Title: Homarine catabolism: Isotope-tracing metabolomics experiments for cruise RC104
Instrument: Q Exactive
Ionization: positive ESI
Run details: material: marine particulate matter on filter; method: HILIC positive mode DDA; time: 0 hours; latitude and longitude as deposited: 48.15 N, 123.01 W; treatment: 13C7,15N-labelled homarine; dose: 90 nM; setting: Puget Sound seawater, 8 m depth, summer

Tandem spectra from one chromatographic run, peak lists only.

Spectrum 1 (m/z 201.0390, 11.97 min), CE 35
118.986   77, 134.999   191, 136.959   305, 136.996   610, 152.974   83, 153.009   140, 154.962   253, 154.969   670, 155.007   785, 158.015   99, 160.012   775, 172.973   312, 172.980   228, 172.996   91, 177.978   253, 177.986   123, 178.004   146, 178.023   999, 183.028   122, 195.988   538, 196.012   243, 201.039   117

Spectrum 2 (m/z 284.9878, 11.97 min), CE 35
100.065   276, 150.977   539, 164.870   297, 173.993   302, 217.771   252, 218.004   265, 218.987   999, 241.110   261, 268.200   260, 279.999   317

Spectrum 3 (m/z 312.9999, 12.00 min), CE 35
73.049   98, 91.055   927, 134.999   419, 149.024   218, 153.009   468, 158.015   999, 176.025   980, 181.031   376, 193.134   201, 196.984   146, 199.041   421, 214.995   155, 216.850   238, 216.863   533, 271.305   131, 271.930   158, 286.758   101, 289.926   215, 289.942   162, 307.938   270

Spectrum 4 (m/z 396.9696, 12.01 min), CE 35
59.061   219, 61.895   228, 62.941   222, 66.898   251, 75.973   182, 75.976   180, 76.073   233, 192.990   999, 208.191   264, 211.000   478, 216.006   890, 234.016   767, 239.021   355, 274.960   254, 324.272   246, 347.917   244

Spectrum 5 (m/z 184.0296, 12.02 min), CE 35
60.951   22, 98.097   33, 100.025   21, 101.978   28, 110.071   22, 113.108   23, 117.051   80, 118.035   30, 118.986   23, 119.988   279, 135.062   72, 136.000   43, 136.046   43, 136.996   247, 137.998   999, 143.004   51, 143.030   37, 154.010   69, 155.007   299, 156.008   751, 160.013   59, 161.014   318, 161.041   121, 161.059   27, 178.023   97, 179.024   372, 179.052   37, 184.030   61

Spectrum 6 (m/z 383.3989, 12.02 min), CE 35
78.980   255, 90.086   236, 99.125   256, 193.134   424, 248.947   278, 266.958   999, 267.958   636, 289.927   485, 290.924   568, 301.978   270, 308.935   677, 316.911   298, 340.133   243

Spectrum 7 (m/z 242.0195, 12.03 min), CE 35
81.896   24, 91.030   26, 151.977   60, 154.166   29, 178.195   31, 192.838   25, 192.954   26, 193.991   62, 194.987   213, 195.988   999, 200.956   41, 210.964   67, 212.997   199, 213.977   57, 213.998   871, 216.003   36, 218.002   49, 218.966   214, 219.004   439, 226.972   30, 232.009   27, 236.014   44, 237.014   405, 242.020   86

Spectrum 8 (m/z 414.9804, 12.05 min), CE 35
66.912   262, 119.086   858, 251.981   999, 254.976   254, 274.996   334, 277.918   217, 292.957   206, 391.929   376

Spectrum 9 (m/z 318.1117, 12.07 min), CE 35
128.056   25, 146.066   33, 201.007   73, 219.017   99, 230.033   128, 248.044   519, 253.050   25, 254.033   256, 268.049   97, 270.064   191, 272.043   154, 272.080   153, 277.086   40, 286.059   61, 288.075   179, 290.090   811, 293.080   33, 295.096   713, 313.107   999, 314.109   23, 318.112   187

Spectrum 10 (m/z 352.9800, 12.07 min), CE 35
59.018   92, 70.889   91, 108.026   91, 122.101   91, 157.833   80, 177.995   90, 192.990   999, 211.000   880, 216.005   784, 226.983   117, 234.016   607, 239.022   329, 263.791   96, 265.078   90, 326.886   141, 336.327   152

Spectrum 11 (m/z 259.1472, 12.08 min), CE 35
58.032   44, 67.009   47, 83.016   52, 96.892   51, 126.967   60, 165.964   48, 188.835   51, 194.950   56, 194.966   78, 209.968   76, 212.961   146, 212.976   999, 217.159   80, 217.981   57, 235.992   793, 253.978   104

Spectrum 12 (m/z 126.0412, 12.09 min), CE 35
62.968   67, 84.927   79, 84.960   137, 101.025   547, 102.022   999, 103.019   153, 103.026   646, 119.036   360, 120.014   131, 120.033   658, 121.015   625, 121.036   568

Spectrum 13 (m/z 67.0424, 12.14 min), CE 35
52.199   276, 57.847   311, 63.736   273, 67.042   999

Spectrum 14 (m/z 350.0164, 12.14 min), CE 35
54.950   215, 77.948   279, 192.990   868, 211.001   399, 216.006   582, 234.016   365, 239.021   285, 249.313   315, 258.015   355, 274.960   297, 304.022   999, 322.032   313

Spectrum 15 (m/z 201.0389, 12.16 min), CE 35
50.982   79, 52.007   86, 104.974   75, 134.963   83, 134.999   176, 136.959   232, 136.996   538, 148.055   83, 153.009   121, 154.962   213, 154.969   603, 155.007   573, 160.012   678, 172.972   221, 172.980   190, 172.996   186, 176.025   179, 177.978   137, 177.986   100, 178.004   300, 178.023   999, 181.990   89, 195.988   503, 196.012   130, 201.039   175

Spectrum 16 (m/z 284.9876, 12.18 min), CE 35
63.897   147, 76.083   124, 82.996   123, 103.983   131, 121.044   125, 127.081   129, 150.977   184, 192.990   174, 215.837   999, 243.071   139

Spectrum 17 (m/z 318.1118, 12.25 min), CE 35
128.056   42, 146.066   21, 201.007   65, 219.017   92, 230.033   130, 234.027   23, 248.044   466, 254.033   248, 254.070   24, 268.049   84, 270.064   194, 270.279   21, 272.044   135, 272.080   162, 277.050   24, 277.085   21, 286.059   49, 288.075   180, 290.091   752, 293.080   31, 295.096   732, 313.106   999, 318.112   164

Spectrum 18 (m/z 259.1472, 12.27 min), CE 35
59.950   52, 63.027   208, 82.052   56, 107.894   59, 118.945   62, 151.006   363, 175.112   66, 209.967   78, 212.976   999, 217.159   86, 231.174   88, 235.992   908, 254.004   71

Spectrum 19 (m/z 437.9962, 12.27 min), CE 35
54.049   181, 83.100   170, 119.141   184, 219.233   807, 251.981   272, 274.961   999, 345.003   258, 363.013   450, 370.659   192, 415.054   451

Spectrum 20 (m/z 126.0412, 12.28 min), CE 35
60.033   64, 70.056   75, 85.052   120, 101.025   623, 102.022   999, 103.019   125, 103.026   687, 119.036   475, 120.015   133, 120.033   575, 121.015   637, 121.029   85, 121.036   412, 126.042   90

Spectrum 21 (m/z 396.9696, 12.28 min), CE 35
55.010   255, 146.053   260, 192.990   798, 211.000   999, 216.005   739, 227.259   253, 232.276   298, 234.016   583

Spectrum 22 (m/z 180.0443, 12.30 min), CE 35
116.989   82, 134.999   999, 153.009   972, 158.015   348, 176.025   521

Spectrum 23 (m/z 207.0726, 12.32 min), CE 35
100.025   623, 118.035   340, 143.030   999, 161.041   234, 169.165   145, 198.971   190

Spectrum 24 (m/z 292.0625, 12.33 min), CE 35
200.025   53, 202.041   72, 218.036   24, 219.020   34, 228.020   141, 246.031   807, 264.041   999, 269.013   181, 269.047   330, 287.057   422, 292.062   65

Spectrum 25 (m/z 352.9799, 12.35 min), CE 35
61.076   101, 67.967   106, 76.973   99, 135.919   106, 145.037   99, 156.063   103, 192.989   927, 211.000   999, 216.005   913, 216.057   103, 234.016   614, 239.021   352, 244.856   111, 249.997   119, 307.020   157, 325.030   211, 330.034   160, 340.757   108, 346.717   114

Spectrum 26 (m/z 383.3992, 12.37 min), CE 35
51.058   230, 69.070   327, 114.068   274, 114.897   257, 123.039   323, 193.134   575, 225.792   368, 248.747   257, 266.958   999, 267.958   317, 290.924   497, 359.977   580, 377.991   490

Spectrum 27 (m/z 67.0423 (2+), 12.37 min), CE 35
53.085   532, 59.404   411, 61.740   444, 61.756   405, 61.788   443, 63.158   385, 64.252   389, 67.042   999, 69.348   406, 69.565   528, 91.068   476

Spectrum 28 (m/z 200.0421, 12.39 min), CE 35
113.107   98, 131.925   103, 132.991   112, 134.999   155, 136.000   608, 150.976   367, 152.974   276, 153.009   209, 154.010   985, 159.016   794, 170.985   112, 176.025   129, 177.026   999, 194.987   950, 200.043   142

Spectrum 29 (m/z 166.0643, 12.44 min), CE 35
58.015   22, 76.025   23, 82.014   237, 84.012   99, 100.025   839, 101.025   32, 102.004   86, 102.022   675, 118.035   448, 120.014   337, 120.033   469, 123.041   24, 125.020   54, 125.038   64, 138.025   104, 138.043   52, 141.051   23, 143.030   999, 161.041   290, 161.059   47

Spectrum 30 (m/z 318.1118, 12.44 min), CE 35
70.066   24, 128.056   33, 146.066   31, 201.007   69, 219.017   112, 230.033   148, 248.044   480, 254.033   242, 254.069   24, 268.049   76, 270.064   180, 272.044   134, 272.080   164, 277.048   25, 277.085   25, 286.059   53, 288.074   165, 290.090   719, 293.080   22, 295.096   733, 313.106   999, 318.112   172

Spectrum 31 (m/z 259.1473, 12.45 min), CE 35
51.983   65, 63.027   357, 105.001   67, 118.861   67, 145.833   67, 149.063   72, 151.006   689, 171.117   70, 189.163   98, 209.968   93, 212.961   253, 212.977   999, 217.159   169, 220.013   89, 220.024   276, 231.174   83, 235.992   931

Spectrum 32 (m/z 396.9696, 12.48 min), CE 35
64.004   173, 79.034   170, 79.036   194, 79.053   151, 124.060   160, 130.063   150, 158.863   197, 158.934   207, 160.013   160, 174.882   208, 183.078   214, 192.990   999, 211.000   411, 214.244   192, 216.005   599, 234.015   459, 239.021   175, 274.960   189, 280.278   168, 329.907   355

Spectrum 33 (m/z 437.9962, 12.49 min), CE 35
82.051   209, 90.882   154, 119.983   200, 173.830   145, 186.987   151, 192.989   219, 239.149   291, 251.981   357, 274.959   999, 274.997   217, 332.664   149, 363.013   225

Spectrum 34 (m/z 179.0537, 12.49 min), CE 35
116.989   90, 134.999   999, 153.009   985, 158.015   350, 176.025   547

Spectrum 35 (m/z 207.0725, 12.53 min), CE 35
59.076   91, 63.908   87, 68.047   89, 100.025   339, 118.035   202, 120.014   105, 131.103   91, 143.030   999, 145.968   102, 148.181   104, 161.041   317, 161.158   97, 166.046   126

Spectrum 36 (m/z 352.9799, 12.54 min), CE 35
52.927   78, 192.989   999, 211.000   763, 216.005   793, 234.016   559, 239.021   247, 259.807   97, 271.312   130, 325.030   178

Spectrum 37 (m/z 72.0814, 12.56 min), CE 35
53.039   5, 55.055   188, 57.058   64, 72.081   999

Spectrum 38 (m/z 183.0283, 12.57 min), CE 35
110.072   69, 118.986   34, 134.999   27, 136.000   47, 136.996   825, 153.009   33, 154.010   42, 155.007   999, 160.012   325, 166.134   45, 178.023   491, 183.028   37

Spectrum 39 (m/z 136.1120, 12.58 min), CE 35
121.089   28, 136.112   999

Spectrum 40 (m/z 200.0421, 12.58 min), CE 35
57.071   84, 61.982   68, 89.978   74, 96.967   78, 132.966   84, 134.999   100, 136.000   569, 136.819   68, 150.977   141, 152.974   174, 153.974   87, 154.011   621, 159.016   539, 177.026   999, 194.987   897, 200.042   111

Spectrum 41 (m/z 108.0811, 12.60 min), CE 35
55.078   22, 55.080   15, 66.893   15, 75.905   15, 108.081   999

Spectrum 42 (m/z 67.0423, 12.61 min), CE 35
53.461   452, 53.854   469, 55.982   567, 56.230   507, 60.495   510, 67.042   999

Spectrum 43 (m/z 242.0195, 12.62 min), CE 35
57.024   31, 63.945   29, 64.990   35, 78.982   37, 121.082   32, 127.074   34, 150.976   43, 151.978   43, 171.113   44, 174.955   35, 194.177   38, 194.987   231, 195.988   918, 203.885   32, 210.965   56, 212.001   55, 212.998   235, 213.978   37, 213.998   999, 215.843   35, 218.003   91, 218.967   316, 219.004   578, 237.014   494, 242.020   102

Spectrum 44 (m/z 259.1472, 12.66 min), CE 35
78.103   72, 82.002   67, 90.071   64, 133.101   67, 135.047   77, 151.006   101, 159.167   76, 178.856   72, 190.061   66, 191.957   103, 193.097   68, 194.966   112, 209.967   154, 212.960   193, 212.976   999, 215.934   69, 215.986   481, 217.159   83, 231.174   91, 235.980   140, 235.992   787, 253.978   103

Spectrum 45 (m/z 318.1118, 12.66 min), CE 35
128.056   49, 146.066   24, 201.007   55, 216.018   27, 219.017   87, 230.033   138, 248.044   425, 254.033   226, 254.071   20, 268.049   79, 270.065   180, 271.061   22, 272.044   147, 272.080   168, 277.086   42, 286.059   61, 288.075   182, 290.091   747, 293.081   32, 295.096   712, 313.107   999, 318.112   192

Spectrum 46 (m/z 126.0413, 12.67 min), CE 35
84.960   85, 85.052   124, 98.093   67, 100.025   124, 101.025   599, 102.022   999, 102.938   87, 103.020   123, 103.026   657, 108.078   65, 119.032   114, 119.036   466, 120.033   683, 121.015   516, 121.030   164, 121.036   475

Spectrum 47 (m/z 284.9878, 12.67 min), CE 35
55.070   715, 61.937   694, 110.072   741, 113.854   781, 192.990   823, 222.853   880, 253.978   999, 266.285   778

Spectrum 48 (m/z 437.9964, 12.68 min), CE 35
62.964   157, 72.103   172, 141.895   154, 161.140   201, 215.960   214, 248.035   179, 251.981   459, 274.959   999, 309.105   168, 344.884   247, 361.226   196, 418.438   178

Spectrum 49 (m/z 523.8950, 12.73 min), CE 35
81.074   303, 118.869   261, 125.832   277, 272.962   999, 379.104   322, 379.128   348, 386.897   403, 427.308   278, 443.539   274, 482.304   303, 499.439   289, 500.277   313

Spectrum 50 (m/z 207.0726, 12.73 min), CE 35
82.087   88, 100.025   410, 118.035   143, 130.140   98, 140.157   96, 143.030   999, 161.041   377, 166.046   126, 198.971   215

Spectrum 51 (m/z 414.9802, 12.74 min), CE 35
97.059   164, 99.039   151, 119.086   593, 124.970   175, 138.954   187, 151.924   196, 225.026   193, 237.846   171, 242.992   151, 250.979   196, 251.981   999, 254.976   327, 274.996   527, 278.142   165, 292.959   208
